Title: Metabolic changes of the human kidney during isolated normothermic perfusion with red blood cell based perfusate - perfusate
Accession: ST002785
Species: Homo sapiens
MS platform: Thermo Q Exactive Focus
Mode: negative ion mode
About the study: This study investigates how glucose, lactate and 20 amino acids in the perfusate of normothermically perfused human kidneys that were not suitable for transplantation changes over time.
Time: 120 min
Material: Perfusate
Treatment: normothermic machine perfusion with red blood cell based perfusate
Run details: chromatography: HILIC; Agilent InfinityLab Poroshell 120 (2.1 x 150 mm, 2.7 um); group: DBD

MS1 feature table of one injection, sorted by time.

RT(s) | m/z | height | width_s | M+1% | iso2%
121 | 137.024 | 3.8e4 | 3 | - | -
121 | 96.977 | 3.7e4 | 5 | - | -
121 | 357.937 | 3.4e4 | 3 | - | -
121 | 258.921 | 3.3e4 | 8 | - | -
121 | 173.989 | 3.2e4 | 6 | - | -
121 | 290.347 | 2.3e5 | 2 | - | -
121 | 382.010 | 2.1e5 | 9 | - | -
121 | 223.097 | 1.8e5 | 4 | - | -
121 | 213.186 | 1.6e5 | 3 | - | -
121 | 225.186 | 1.4e5 | 3 | - | -
121 | 313.385 | 1.4e5 | 2 | - | -
121 | 272.062 | 1.1e5 | 8 | - | -
121 | 404.014 | 1.0e5 | 7 | - | -
121 | 326.047 | 8.1e4 | 7 | - | -
121 | 217.854 | 6.8e4 | 11 | - | -
121 | 439.969 | 6.8e4 | 7 | - | -
121 | 300.376 | 6.5e4 | 2 | - | -
121 | 152.002 | 6.4e4 | 4 | - | -
121 | 208.845 | 6.2e4 | 16 | - | -
121 | 214.047 | 6.1e4 | 3 | - | -
121 | 251.352 | 5.9e4 | 2 | - | -
121 | 233.918 | 5.2e4 | 12 | - | -
121 | 248.080 | 5.0e4 | 2 | - | -
121 | 263.997 | 4.7e4 | 2 | - | -
121 | 231.921 | 3.8e4 | 9 | - | -
121 | 425.363 | 3.7e4 | 4 | - | -
121 | 103.003 | 3.5e4 | 6 | - | -
121 | 313.238 | 3.3e4 | 4 | - | -
121 | 368.002 | 3.3e4 | 11 | - | -
121 | 366.004 | 3.0e4 | 17 | - | -
122 | 150.886 | 2.1e5 | 16 | - | -
122 | 152.883 | 2.0e5 | 18 | - | -
122 | 163.896 | 1.1e5 | 18 | - | -
122 | 108.902 | 1.1e5 | 8 | - | -
122 | 154.880 | 7.9e4 | 11 | - | -
122 | 210.842 | 7.8e4 | 19 | - | -
122 | 331.918 | 7.5e4 | 17 | - | -
122 | 437.972 | 5.9e4 | 11 | - | -
122 | 277.059 | 5.6e4 | 9 | - | -
122 | 384.007 | 5.2e4 | 9 | - | -
122 | 238.343 | 4.9e4 | 2 | - | -
122 | 299.222 | 4.1e4 | 2 | - | -
122 | 302.065 | 3.8e4 | 7 | - | -
122 | 295.227 | 3.7e4 | 2 | - | -
122 | 173.081 | 3.6e4 | 5 | - | -
122 | 222.314 | 3.4e4 | 1 | - | -
122 | 116.004 | 2.0e5 | 108 | - | -
122 | 297.243 | 1.5e5 | 3 | - | -
122 | 145.050 | 9.9e4 | 2 | - | -
122 | 403.154 | 6.1e4 | 3 | - | -
122 | 131.010 | 5.6e4 | 3 | - | -
122 | 149.024 | 3.0e4 | 4 | - | -
122 | 185.154 | 1.2e5 | 3 | - | -
122 | 196.910 | 1.2e5 | 4 | - | -
122 | 269.212 | 6.5e4 | 4 | - | -
122 | 135.092 | 6.0e4 | 66 | - | -
122 | 95.025 | 4.7e4 | 3 | - | -
122 | 155.108 | 3.8e4 | 8 | - | -
123 | 268.166 | 1.7e5 | 3 | - | -
123 | 138.890 | 1.0e5 | 8 | - | -
123 | 304.143 | 8.6e4 | 3 | - | -
123 | 299.259 | 7.7e4 | 3 | - | -
123 | 241.012 | 6.7e4 | 6 | - | -
123 | 183.139 | 4.9e4 | 3 | - | -
123 | 169.123 | 4.9e4 | 3 | - | -
123 | 163.040 | 4.9e4 | 5 | - | -
123 | 210.786 | 3.3e4 | 7 | - | -
123 | 180.842 | 1.1e5 | 5 | - | -
123 | 178.844 | 9.9e4 | 5 | - | -
123 | 271.228 | 6.6e4 | 3 | - | -
123 | 249.113 | 6.5e4 | 2 | - | -
123 | 155.865 | 6.1e4 | 7 | - | -
123 | 134.936 | 4.4e4 | 6 | - | -
123 | 217.144 | 4.4e4 | 3 | - | -
123 | 125.900 | 3.8e4 | 9 | - | -
123 | 215.093 | 3.6e4 | 4 | - | -
123 | 329.152 | 1.8e5 | 3 | 20 | 30
123 | 250.047 | 7.8e4 | 3 | - | -
123 | 208.061 | 5.9e4 | 4 | - | -
123 | 173.020 | 5.2e4 | 5 | - | -
123 | 208.789 | 5.1e4 | 7 | - | -
123 | 176.817 | 3.7e4 | 6 | - | -
123 | 206.792 | 3.7e4 | 6 | - | -
124 | 193.108 | 6.2e4 | 3 | - | -
124 | 141.092 | 5.7e4 | 9 | - | -
124 | 185.045 | 4.2e4 | 4 | - | -
124 | 211.059 | 4.0e4 | 3 | - | -
124 | 209.129 | 3.6e4 | 27 | - | -
124 | 180.813 | 3.3e4 | 5 | - | -
124 | 153.868 | 9.4e4 | 8 | - | -
124 | 127.001 | 6.2e4 | 12 | - | -
125 | 169.834 | 9.6e4 | 19 | - | -
125 | 182.825 | 4.7e4 | 7 | - | -
125 | 234.802 | 4.4e4 | 12 | - | -
125 | 134.853 | 4.1e4 | 6 | - | -
125 | 136.877 | 1.1e5 | 11 | - | -
125 | 178.815 | 5.4e4 | 6 | - | -
125 | 180.022 | 4.8e4 | 3 | - | -
126 | 167.837 | 6.8e4 | 13 | - | -
126 | 231.802 | 4.2e4 | 11 | - | -
126 | 247.072 | 1.8e5 | 10 | - | -
126 | 595.493 | 6.8e4 | 7 | 40 | -
126 | 250.018 | 9.8e4 | 14 | 18 | -
126 | 140.872 | 6.4e4 | 10 | - | -
127 | 178.051 | 7.6e4 | 8 | - | -
127 | 171.831 | 5.1e4 | 22 | - | -
127 | 230.801 | 4.7e4 | 12 | - | -
127 | 138.875 | 1.2e5 | 10 | - | -
128 | 134.080 | 3.0e4 | 59 | - | -
128 | 196.903 | 9.3e4 | 20 | - | -
128 | 593.478 | 3.9e4 | 10 | - | -
128 | 74.033 | 3.2e4 | 73 | - | -
128 | 447.134 | 3.2e4 | 5 | - | -
128 | 111.020 | 1.2e5 | 125 | - | -
128 | 192.911 | 1.2e5 | 26 | - | -
128 | 268.801 | 5.7e4 | 22 | - | -
128 | 236.799 | 4.4e4 | 12 | - | -
128 | 228.803 | 3.7e4 | 11 | - | -
128 | 233.799 | 3.2e4 | 9 | - | -
128 | 226.966 | 3.1e4 | 17 | - | -
128 | 160.106 | 3.1e4 | 13 | - | -
128 | 232.801 | 3.1e4 | 9 | - | -
129 | 217.098 | 6.6e4 | 8 | - | -
131 | 416.156 | 4.1e4 | 17 | - | -
131 | 228.981 | 1.4e5 | 22 | - | -
131 | 222.023 | 3.4e4 | 9 | - | -
131 | 316.889 | 1.1e5 | 31 | 25 | -
131 | 192.077 | 3.4e4 | 51 | - | -
132 | 239.092 | 3.7e4 | 17 | - | -
133 | 279.960 | 3.8e4 | 38 | - | -
133 | 216.077 | 3.4e4 | 19 | - | -
134 | 183.934 | 3.6e4 | 29 | - | -
134 | 201.983 | 3.8e4 | 38 | - | -
134 | 328.133 | 3.2e4 | 18 | - | -
136 | 136.028 | 7.6e4 | 13 | - | -
138 | 168.999 | 5.8e4 | 23 | - | -
140 | 204.976 | 3.3e4 | 30 | - | -
141 | 116.080 | 5.9e4 | 19 | - | -
141 | 388.099 | 4.4e4 | 27 | - | -
141 | 162.934 | 4.3e4 | 45 | - | -
141 | 299.045 | 7.7e4 | 25 | - | -
141 | 204.942 | 4.2e4 | 32 | - | -
143 | 389.093 | 7.4e4 | 26 | - | -
145 | 136.863 | 1.4e5 | 75 | - | -
147 | 351.119 | 3.8e4 | 40 | - | -
147 | 387.096 | 2.1e5 | 28 | - | -
150 | 205.062 | 2.6e5 | 34 | - | -
150 | 184.858 | 3.4e4 | 82 | - | -
151 | 182.856 | 6.8e4 | 96 | - | -
151 | 161.072 | 9.3e4 | 44 | - | -
152 | 206.065 | 3.2e4 | 33 | - | -
153 | 89.015 | 1.0e5 | 20 | - | -
155 | 173.072 | 1.3e5 | 37 | - | -
157 | 242.176 | 7.2e4 | 18 | - | -
157 | 750.541 | 4.5e4 | 21 | 56 | -
158 | 391.133 | 1.1e5 | 14 | - | -
159 | 246.060 | 4.2e4 | 27 | - | -
159 | 356.170 | 6.2e4 | 20 | - | -
160 | 293.054 | 3.6e4 | 18 | - | -
160 | 359.180 | 3.5e4 | 12 | - | -
161 | 89.015 | 1.1e5 | 7 | - | -
162 | 245.056 | 2.7e5 | 29 | - | -
162 | 355.166 | 8.1e4 | 16 | - | -
163 | 180.859 | 2.1e5 | 97 | - | -
163 | 302.066 | 3.7e4 | 95 | - | -
163 | 171.004 | 5.5e4 | 37 | - | -
165 | 89.015 | 1.4e5 | 5 | - | -
166 | 171.052 | 7.0e4 | 20 | - | -
169 | 89.015 | 1.5e5 | 3 | - | -
169 | 241.052 | 1.3e5 | 19 | - | -
170 | 216.961 | 4.6e4 | 22 | - | -
170 | 88.012 | 1.8e5 | 38 | - | -
171 | 240.058 | 3.1e4 | 19 | - | -
172 | 152.002 | 6.0e4 | 52 | - | -
172 | 124.991 | 1.9e5 | 39 | - | -
172 | 141.011 | 3.2e4 | 8 | - | -
173 | 89.015 | 1.4e5 | 2 | - | -
174 | 178.859 | 1.4e5 | 97 | - | -
174 | 89.015 | 1.4e5 | 6 | - | -
176 | 165.055 | 3.3e4 | 54 | - | -
176 | 221.057 | 3.2e4 | 43 | - | -
176 | 151.061 | 1.2e5 | 32 | - | -
176 | 281.036 | 1.2e5 | 24 | - | -
178 | 230.990 | 6.8e4 | 18 | - | -
178 | 257.939 | 1.4e5 | 113 | - | -
179 | 182.861 | 8.9e4 | 97 | - | -
179 | 177.860 | 1.3e5 | 98 | - | -
179 | 232.987 | 3.1e4 | 10 | - | -
180 | 150.075 | 6.5e4 | 55 | - | -
180 | 280.042 | 3.8e4 | 22 | - | -
182 | 267.073 | 5.4e4 | 21 | - | -
182 | 180.855 | 3.8e4 | 95 | - | -
183 | 141.011 | 3.3e4 | 30 | - | -
183 | 122.033 | 3.0e4 | 25 | - | -
186 | 226.004 | 4.1e4 | 54 | - | -
186 | 836.003 | 5.7e4 | 5 | - | -
187 | 176.859 | 1.0e5 | 96 | - | -
187 | 179.856 | 3.6e4 | 95 | - | -
187 | 174.861 | 1.2e5 | 97 | - | -
187 | 198.934 | 7.9e4 | 96 | - | -
